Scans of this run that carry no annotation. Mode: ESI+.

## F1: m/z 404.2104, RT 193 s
strong (>30%): 119.0116 174.9861 331.1175
medium (5-30%): 91.0114 101.0182 105.0293 107.0455 109.0617 119.0484 121.0641 123.0435 125.0590 135.0451 137.0991 145.0676 147.0832 159.0858 192.9987 231.0548 275.0487 332.1210 387.1841

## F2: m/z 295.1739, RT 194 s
strong (>30%): 100.9820 119.0475 123.0071 123.0431 133.0658 137.0250 137.0619 147.0836 151.0789 165.0237 175.0826 179.0780 193.0956 221.0930
medium (5-30%): 83.0401 95.0427 105.0293 109.0614 121.0636 135.0824 153.0216 161.0648

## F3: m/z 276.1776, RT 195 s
strong (>30%): 136.0408 164.0403 220.1102
medium (5-30%): 97.9817 165.0434 203.0608 221.1143 230.0743 231.0781 276.1783
weak (<5%): 105.0294 111.0771 119.0480 129.0918 131.0505 133.0661 137.0444 174.0266 204.0715 217.1323 218.0932 232.1464

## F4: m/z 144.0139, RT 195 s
strong (>30%): 111.9829 112.9904
medium (5-30%): 113.9930 114.9858 126.0004 144.0140
weak (<5%): 70.9474 80.0030 85.9746 98.9841 121.9299

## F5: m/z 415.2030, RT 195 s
strong (>30%): 119.0475
medium (5-30%): 105.0280 107.0458 109.0604 120.0518 121.0638 123.0422 123.0804 133.0665 135.0445 135.0815 143.0517 144.0138 145.0679 149.0637 161.0634 225.0090 273.1664 281.0771 301.1053 399.1833 413.2814

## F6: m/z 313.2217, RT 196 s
strong (>30%): 81.0242 93.0266 95.0436 105.0293 107.0454 109.0618 119.0470 121.0637 123.0433 123.0794 133.0659 135.0824 137.0608 143.0512 145.0664 147.0839 149.1000 157.0704 161.1004 311.2047
medium (5-30%): 111.0407 152.0749

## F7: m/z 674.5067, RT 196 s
strong (>30%): 117.0527 175.1041 233.1524
medium (5-30%): 99.0387 104.9927 115.0371 118.0547 123.0433 131.0347 157.0903 163.0814 176.1061 234.1566 276.1786 291.2025 301.1037 331.1193 335.2063 357.1725 387.1863 671.3942 674.5044

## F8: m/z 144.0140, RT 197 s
strong (>30%): 111.9825 112.9905 126.0006
medium (5-30%): 113.9942 144.0141
weak (<5%): 70.9480 84.9658 85.9733 96.9677 98.9844 114.9865 127.0012

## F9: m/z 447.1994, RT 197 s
strong (>30%): 165.0009 297.1094 353.1756 447.1995
medium (5-30%): 94.9829 143.0510 147.0833 161.0414 166.0043 183.0139 241.0420 298.1122 354.1794 391.1338
weak (<5%): 133.0650 148.0869 161.0660 174.9865 242.0455 355.1786 392.1383 445.3074

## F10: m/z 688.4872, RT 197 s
strong (>30%): 119.0477 131.0349 135.0451 346.1211
medium (5-30%): 172.0686 225.0700 225.0892 231.0539 276.1783 281.1232 295.1743 317.1596 335.2048 348.1208 391.2341 393.1683 393.2497 397.1327 399.1879 415.2022 417.2022 619.4084

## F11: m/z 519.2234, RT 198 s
strong (>30%): 151.0194 180.9980 313.1055 369.1717 463.1591 519.2233
medium (5-30%): 83.0044 147.0835 174.9881 199.0110 203.0585 227.0238 233.0712 257.0391 283.0917 314.1082 370.1752 464.1605
weak (<5%): 182.0019 239.0263 517.3138 517.3657

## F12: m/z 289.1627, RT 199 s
strong (>30%): 243.1536
medium (5-30%): 145.0681 171.0859 173.0666 185.1048 200.1303 201.0653 213.1030 214.1105 228.1274 244.1572 271.1507
weak (<5%): 129.0341 131.0499 133.0298 157.0697 159.0861 173.0314 186.1127 187.0829 241.1016 272.1554

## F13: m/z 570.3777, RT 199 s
strong (>30%): 133.0493 161.0651 202.1545 203.0809 209.1034 220.1084 259.1491 276.1789 277.1684 295.1766
medium (5-30%): 123.0425 144.0143 161.1019 179.0829 184.0451 217.1342 221.0964 231.1502 234.1640 278.1662 317.1605 568.3327

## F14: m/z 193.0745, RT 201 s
strong (>30%): 91.0107 119.0120 135.0445
medium (5-30%): 109.0248 115.0149 120.0166 136.0495 178.0481
weak (<5%): 92.0139 93.0268 95.0057 100.0330 131.0505 138.0298 152.0290 164.0522 165.0393 179.0552 191.0581 193.0717

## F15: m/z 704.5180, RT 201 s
strong (>30%): 89.0159 133.0507 177.0839
medium (5-30%): 87.0007 131.0349 175.0687 221.1181 239.1281 253.0982 283.1562 295.2101 333.1906 335.2037 347.2051 371.2153 381.1424 387.1842 391.2343 397.1315 415.2495 701.4137 704.5138

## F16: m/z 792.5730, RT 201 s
strong (>30%): 117.0170 133.0501 177.0836 322.1660 387.1854 483.2010 495.2426
medium (5-30%): 131.0345 253.1036 317.1966 327.1866 331.1183 419.2715 421.2680 433.2477 433.2829 437.1856 461.2192 481.2214 484.2014 496.2498 790.4393

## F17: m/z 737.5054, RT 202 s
strong (>30%): 737.5057
medium (5-30%): 381.1360
weak (<5%): 117.0509 175.1046 313.1082 315.1209 323.1280 365.2180 371.1868 371.2285 372.1905 377.2183 377.2558 382.1392 393.1707 735.4923

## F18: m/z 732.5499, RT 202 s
strong (>30%): 117.0529 175.1041 315.1216 323.1290 341.1407 371.1869
medium (5-30%): 115.0375 233.1532 291.2009 295.1302 316.1244 324.1328 342.1440 359.1531 359.2069 361.2219 363.2401 365.2207 372.1913 381.1353 393.1708 732.5444

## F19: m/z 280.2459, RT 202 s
strong (>30%): 148.9905
medium (5-30%): 81.0244 91.0109 93.0264 95.0432 105.0289 109.0618 119.0484 133.0657 149.9948
weak (<5%): 79.0082 83.0415 100.0349 107.0457 120.9905 121.0636 123.0432 133.0295 135.0816 137.0606 147.0838 167.0038

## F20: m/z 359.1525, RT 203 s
strong (>30%): 105.0294 217.0775 245.0755 323.1290
medium (5-30%): 91.0111 104.9932 106.0329 191.0587 193.0747 203.0600 204.0678 218.0489 219.0562 219.0930 231.0583 232.0656 246.0788 280.1070 281.1144 295.1320 305.1170 324.1318

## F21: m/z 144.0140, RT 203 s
strong (>30%): 112.9903
medium (5-30%): 111.9826 113.9950 126.0011 144.0138
weak (<5%): 70.9458 84.9643 98.9855 114.9860

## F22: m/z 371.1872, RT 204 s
strong (>30%): 174.9867 315.1212
medium (5-30%): 175.9899 192.9992 231.0556 259.0536 316.1252
weak (<5%): 85.0204 147.0838 186.9884 229.0405 241.0416

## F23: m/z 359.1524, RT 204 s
strong (>30%): 105.0293 217.0774 245.0755 357.2495
medium (5-30%): 91.0108 104.9935 106.0330 191.0591 193.0741 202.0525 203.0601 204.0674 218.0488 219.0560 219.0929 232.0661 246.0784 280.1075 281.1147 295.1315 305.1165 323.1290

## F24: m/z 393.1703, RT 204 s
strong (>30%): 104.9930 133.0292 393.1700
medium (5-30%): 105.0284 109.0619 121.0642 123.0429 128.9810 131.0492 137.0600 144.9805 159.0486 211.0880 253.1022 391.2339
weak (<5%): 107.0079 119.0490 147.0847 159.0843 175.0480 201.0651 289.1411

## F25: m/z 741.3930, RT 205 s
strong (>30%): 315.1205 365.1035 371.2309 738.5108
medium (5-30%): 104.9939 123.0443 184.0459 313.2172 319.2107 335.2065 339.2366 363.2434 365.2199 366.1065 371.1879 372.2356 375.2375 397.1300 398.1337 399.1896 737.5038 739.5139

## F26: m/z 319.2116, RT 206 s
strong (>30%): 107.0460 109.0607 119.0476 131.0500 145.0677 147.0836 149.0998 159.0853 161.1016 171.0869 199.1225 255.1910 273.2022 319.2107
medium (5-30%): 95.0431 121.0639 123.0798 133.0650 135.0821 157.0704 173.1021 185.1050

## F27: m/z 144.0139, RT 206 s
strong (>30%): 111.9825 112.9902
medium (5-30%): 113.9940 126.0003 144.0144
weak (<5%): 70.9472 84.9662 85.9730 97.9655 98.9849 114.9866 121.9279 127.0048

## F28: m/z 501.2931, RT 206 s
strong (>30%): 113.0569
medium (5-30%): 95.0426 105.0289 113.0208 114.0600 123.0447 149.0987 297.1089 353.1766 499.2914 499.3261
weak (<5%): 107.0450 109.0606 119.0496 123.0800 125.0596 133.0650 137.0611 144.0135 147.0845 164.9995 445.3115

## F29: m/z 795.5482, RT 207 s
strong (>30%): 795.5483
weak (<5%): 89.0160 133.0504 147.0480 155.0377 165.0594 175.0700 175.1040 177.0839 221.1146 233.1676 277.1980 321.2295 327.2028 523.2794 525.2082 539.2040 779.5216 793.5305

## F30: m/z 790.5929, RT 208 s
strong (>30%): 117.0528 175.1038 233.1538
medium (5-30%): 99.0377 115.0366 133.0500 155.0387 157.0909 176.1091 241.0852 283.1714 291.2002 327.1984 349.2449 523.2739 527.1879 773.5682 787.4379 790.5874
weak (<5%): 101.0556 118.0559 449.1433

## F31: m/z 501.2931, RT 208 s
strong (>30%): 113.0573 337.0099 393.0761
medium (5-30%): 95.0422 109.0612 114.0603 121.0630 144.0150 147.0842 165.0014 217.0749 241.0427 260.9722 353.1750 445.2979 447.1673 449.1451 499.2759
weak (<5%): 91.0101 104.9915 119.0491 123.0440

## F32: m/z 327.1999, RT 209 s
strong (>30%): 131.0133 209.0711 327.1994
medium (5-30%): 95.0441 98.9425 103.0136 104.9937 105.0294 107.0457 117.0314 121.0628 123.0420 131.0487 135.0830 137.0606 149.0982 181.0727 186.1942 191.0591 210.0762 253.1138 325.2190

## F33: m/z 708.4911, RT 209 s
strong (>30%): 89.0157 133.0504 177.0835 233.1676 277.1989
medium (5-30%): 121.0270 147.0474 149.0627 165.0604 191.0805 209.0944 234.1712 259.1898 278.2007 313.2210 321.2279 331.1750 357.2473 375.2050 419.2295 691.4623 708.4861

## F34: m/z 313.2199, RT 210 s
strong (>30%): 254.1108 313.2198
medium (5-30%): 95.0431 255.1174 256.1094
weak (<5%): 81.0246 91.0108 107.0457 109.0252 109.0606 121.0619 123.0421 131.0498 133.0656 135.0809 147.0843 193.0752 204.1136 239.0836 257.1162 299.1132 311.2809

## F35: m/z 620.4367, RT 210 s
strong (>30%): 89.0158 133.0503 233.1678 277.1980 477.9833 540.0032 558.0142
medium (5-30%): 121.0273 147.0475 165.0604 177.0844 209.0938 234.1724 278.2025 393.9604 413.9687 415.9655 455.9812 475.9875 541.0017 603.4109 620.4389

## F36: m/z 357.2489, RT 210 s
strong (>30%): 357.2483
medium (5-30%): 81.0241 93.0271 95.0435 104.9939 109.0614 121.0271 123.0797 133.0632 135.0817 137.0614 147.0839 149.1001 161.1012 163.0459 165.0615 227.0226 279.2141 311.2812 342.2330 354.3981 355.4024

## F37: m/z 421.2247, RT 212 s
strong (>30%): 146.9486 221.0309 321.1288 421.2253
medium (5-30%): 148.9915 187.0848 203.0195 322.1309 419.2310
weak (<5%): 120.9288 121.0628 123.0429 135.0451 141.0544 147.9496 159.0857 164.9619 199.1213 233.1336 283.2448 340.3084 419.2974

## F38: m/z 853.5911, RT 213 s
strong (>30%): 853.5911
weak (<5%): 117.0525 175.1018 481.2748 482.2787 489.2035 495.2563 851.5753

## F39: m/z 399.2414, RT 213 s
strong (>30%): 98.9414 107.0448 109.0619 119.0479 121.0630 123.0438 123.0792 125.0582 135.0814 147.0827 149.0982 151.0421 167.1112 193.0602 195.1125 210.1228 211.1273 256.1335 311.2816 397.2521
medium (5-30%): 149.0294 175.0851

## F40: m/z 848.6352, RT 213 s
strong (>30%): 117.0529 175.1038 233.1519 481.2775 489.2057
medium (5-30%): 89.0155 115.0367 133.0542 176.1096 291.1995 349.2442 383.1956 459.2861 482.2777 487.2915 489.3099 490.2124 491.2914 491.3232 527.2010 846.6077 848.6425

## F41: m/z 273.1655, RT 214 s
strong (>30%): 240.1297 255.1544
medium (5-30%): 157.0697 185.0679 197.1062 212.1316 225.1047 226.1086 227.1565 241.1333 256.1581 273.1672
weak (<5%): 129.0337 142.0442 175.0829 198.1105 213.1358

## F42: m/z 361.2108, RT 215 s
strong (>30%): 128.9822 359.2276
medium (5-30%): 86.9611 95.0412 105.0295 109.0255 109.0611 110.9685 117.0318 119.0471 129.9866 135.0820 136.0166 137.0991 138.9688 145.0671 148.9914 156.9804 161.1013 175.0842 185.0524 187.0838

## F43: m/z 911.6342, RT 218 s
strong (>30%): 911.6338
medium (5-30%): 909.6188
weak (<5%): 89.0147 117.0531 133.0513 175.1048 177.0842 908.6592

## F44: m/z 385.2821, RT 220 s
strong (>30%): 382.4310 385.2814
medium (5-30%): 214.2283 383.4346
weak (<5%): 91.0099 105.0291 107.0458 109.0614 113.0202 121.0630 123.0787 133.0641 135.0806 137.0985 147.0816 149.1008 151.0797 174.9841 215.2301 367.2176 383.2013 383.2697

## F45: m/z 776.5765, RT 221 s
strong (>30%): 89.0159 133.0501 177.0840 369.2495
medium (5-30%): 85.0562 117.0521 169.1691 184.0471 200.1187 301.2592 321.2267 355.2325 355.2700 370.2049 370.2464 413.2840 433.3189 481.2306 693.4777 759.5482 774.4470 776.5724

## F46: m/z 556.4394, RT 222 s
strong (>30%): 89.0161 133.0507 177.0835
medium (5-30%): 85.0569 127.1110 134.0550 169.1663 213.1985 221.1156 239.1285 257.2292 269.0815 301.2584 371.2174 539.4148
weak (<5%): 71.0377 113.0918 123.0434 283.1602 327.1947 553.2960 554.3359

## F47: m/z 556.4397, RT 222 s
strong (>30%): 89.0158 133.0504 177.0829
medium (5-30%): 71.0374 85.0562 99.0739 117.0524 134.0538 169.1655 178.0865 213.1967 257.2284 301.2583 371.2162 539.4169 553.3309 554.3384
weak (<5%): 113.0936 221.1135 237.1246 283.1580 556.4417

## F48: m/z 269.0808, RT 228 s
strong (>30%): 213.0126 241.0468 269.0809
medium (5-30%): 212.0045 214.0154 225.0136 226.0210 239.0315 240.0387 242.0498 253.0483 254.0550
weak (<5%): 184.0061 185.0132 197.0153 227.0261 243.0452

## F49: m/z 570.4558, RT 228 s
strong (>30%): 89.0159 133.0508 177.0831
medium (5-30%): 85.0560 123.0427 123.0798 134.0533 144.0150 178.0900 183.1859 239.1266 257.2041 269.0806 327.1875 329.2351 371.2168 372.2234 551.2914 567.2731 567.3238
weak (<5%): 117.0517 195.1072

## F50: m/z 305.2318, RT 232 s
strong (>30%): 95.0433 135.0819 149.0980 177.1372 203.1539 259.2221
medium (5-30%): 83.0392 109.0612 119.0489 123.0415 123.0793 133.0647 150.1032 151.1161 161.1009 163.0805 163.1168 175.1205 203.0605 230.0733 260.2250 303.1313

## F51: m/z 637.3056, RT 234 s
strong (>30%): 337.0099 353.2538 393.0760 525.1765 581.2417 582.2446 634.4586
medium (5-30%): 147.0838 239.0261 304.2456 309.1164 341.1983 354.2584 365.1815 394.0777 469.1100 473.1755 526.1809 583.2454 635.4609 637.3063
weak (<5%): 359.2088

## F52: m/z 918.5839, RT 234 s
strong (>30%): 581.2410 637.3058 638.3079
medium (5-30%): 133.0530 145.0868 282.2618 393.0755 443.3070 451.2908 525.1865 557.3090 582.2441 639.3192 915.5649 916.6193
weak (<5%): 95.0427 443.2707 459.3228 583.2378 589.3109 915.4741 916.5104

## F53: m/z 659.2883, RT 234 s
strong (>30%): 659.2908
medium (5-30%): 111.0412 186.0856 269.2292 341.2002 353.2548 495.2601 639.3134 656.3259 656.3776 656.4503 657.3691 657.4114 657.4545
weak (<5%): 137.0222 147.0760 181.0546 193.0953 211.0686 223.0695 227.0674 486.2987

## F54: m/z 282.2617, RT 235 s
strong (>30%): 69.0209 83.0404 93.0266 95.0433 97.0243 97.0592 100.0345 107.0453 109.0608 111.0416 114.0526 121.0639 125.0591 135.0816 139.0767 149.0994 240.2489 282.2617
medium (5-30%): 81.0247 86.0154 111.0780 123.0782

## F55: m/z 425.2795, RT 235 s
strong (>30%): 425.2796
weak (<5%): 95.0431 109.0620 121.0651 133.0297 135.0804 144.0139 148.9901 202.0977 223.0713 255.0656 315.1053 343.1138 355.1389 369.2885 371.2149 408.2888 422.2299 422.3109 423.2115 423.2840 423.3224

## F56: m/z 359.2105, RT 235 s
strong (>30%): 201.0658 298.1759 299.1845 311.1490 326.1723 341.1989
medium (5-30%): 109.0602 161.1033 175.1147 202.0725 229.0646 233.1327 243.1162 255.1527 257.1354 270.1738 283.1562 300.1909 312.1518 342.2002 357.1361 357.2462

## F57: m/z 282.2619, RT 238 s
strong (>30%): 134.0614
medium (5-30%): 83.0390 93.0257 95.0436 97.0231 97.0594 100.0338 107.0468 109.0615 111.0418 114.0515 121.0632 135.0632 135.0816 137.0610 210.1016 211.1097 240.2492 264.1252 265.1267 280.1519 282.2656

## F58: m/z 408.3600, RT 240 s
strong (>30%): 85.0563 89.0164 109.0579 113.0558 133.0524 135.0446 149.0993 151.0664 242.2631 250.1563 406.2263
medium (5-30%): 71.0382 111.0405 123.0792 124.0430 177.0647 179.0795 206.1277 233.1259 237.0855 352.1841 396.2567

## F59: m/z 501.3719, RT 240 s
strong (>30%): 499.3565 501.3705
medium (5-30%): 109.0604 144.0130 151.1147 195.1125 237.0874 255.1129 327.0620 383.1228 498.3451 499.3180
weak (<5%): 95.0427 105.0295 125.0578 153.0583 167.1159 186.0828 195.0685 207.0702 221.0870 305.1205

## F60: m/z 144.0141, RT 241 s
strong (>30%): 111.9821 112.9904
medium (5-30%): 121.9283 126.0014 144.0143
weak (<5%): 70.9461 71.9543 80.0033 113.9946 114.9865

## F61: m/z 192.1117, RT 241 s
strong (>30%): 91.0109 119.0120
medium (5-30%): 109.0242 192.1105
weak (<5%): 92.0140 95.0071 115.0151 118.0296 120.0149

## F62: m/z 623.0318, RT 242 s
strong (>30%): 540.0026 623.0323
medium (5-30%): 283.2458 331.9409 351.9465 393.9608 413.9690 415.9646 455.9811 457.9792 475.9868 477.9846 541.0065 558.0148
weak (<5%): 289.9256 329.9439 478.9852 559.0226

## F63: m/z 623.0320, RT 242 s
strong (>30%): 477.9833 540.0027 558.0138 623.0320
medium (5-30%): 289.9274 331.9402 351.9474 393.9601 413.9668 415.9639 455.9797 457.9761 475.9868 541.0045
weak (<5%): 125.9554 290.9089 291.9221 349.9495 352.9328 353.9454 395.9576 559.0193

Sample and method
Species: Pseudo-nitzschia multistriata
Mass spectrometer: impact HD
Material: culture supernatant (exometabolome)
Extract: methanol; C18 solid phase extraction
Dataset: Pseudo-nitzschia multistriata
